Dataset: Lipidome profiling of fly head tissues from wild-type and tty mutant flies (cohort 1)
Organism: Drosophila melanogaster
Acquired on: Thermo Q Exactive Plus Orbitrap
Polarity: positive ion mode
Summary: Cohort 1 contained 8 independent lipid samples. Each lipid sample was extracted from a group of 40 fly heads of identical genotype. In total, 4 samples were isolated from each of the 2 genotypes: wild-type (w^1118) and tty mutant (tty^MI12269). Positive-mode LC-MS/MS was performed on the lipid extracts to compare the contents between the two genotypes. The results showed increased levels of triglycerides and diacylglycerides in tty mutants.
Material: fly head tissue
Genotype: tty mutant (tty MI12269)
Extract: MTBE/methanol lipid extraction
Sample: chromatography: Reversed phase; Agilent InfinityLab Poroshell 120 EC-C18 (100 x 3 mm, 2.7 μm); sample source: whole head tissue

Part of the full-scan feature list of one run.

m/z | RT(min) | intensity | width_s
752.546 | 14.01 | 1.3e5 | 7
575.465 | 14.01 | 1.0e5 | 5
467.410 | 14.01 | 7.0e4 | 5
810.599 | 14.02 | 2.0e5 | 8
754.575 | 14.02 | 2.0e5 | 5
739.573 | 14.02 | 1.9e5 | 11
830.635 | 14.02 | 1.5e5 | 9
700.527 | 14.02 | 1.0e5 | 3
805.680 | 14.02 | 1.0e5 | 8
416.373 | 14.02 | 9.9e4 | 5
563.540 | 14.02 | 2.3e5 | 5
576.572 | 14.02 | 2.1e5 | 8
774.646 | 14.02 | 9.1e4 | 5
723.564 | 14.03 | 1.7e5 | 8
671.508 | 14.03 | 1.4e5 | 7
756.635 | 14.04 | 6.8e5 | 9
574.494 | 14.04 | 1.3e5 | 15
605.524 | 14.04 | 1.3e5 | 12
448.350 | 14.04 | 1.1e5 | 10
500.371 | 14.04 | 1.0e5 | 6
472.436 | 14.04 | 9.9e4 | 9
588.517 | 14.04 | 9.7e4 | 4
708.512 | 14.05 | 3.2e5 | 11
344.157 | 14.05 | 1.5e5 | 6
710.594 | 14.05 | 1.4e5 | 16
736.543 | 14.05 | 1.4e5 | 8
584.489 | 14.05 | 1.2e5 | 7
500.540 | 14.05 | 9.5e4 | 4
818.711 | 14.05 | 8.2e4 | 3
586.541 | 14.05 | 8.1e4 | 2
743.606 | 14.06 | 1.7e5 | 18
792.629 | 14.06 | 1.2e5 | 10
678.603 | 14.06 | 1.1e5 | 4
623.507 | 14.06 | 1.0e5 | 5
514.556 | 14.07 | 2.8e5 | 12
684.578 | 14.07 | 1.2e5 | 6
470.457 | 14.07 | 6.2e4 | 7
742.573 | 14.08 | 4.8e5 | 7
692.559 | 14.08 | 4.4e5 | 9
625.237 | 14.08 | 4.0e5 | 10
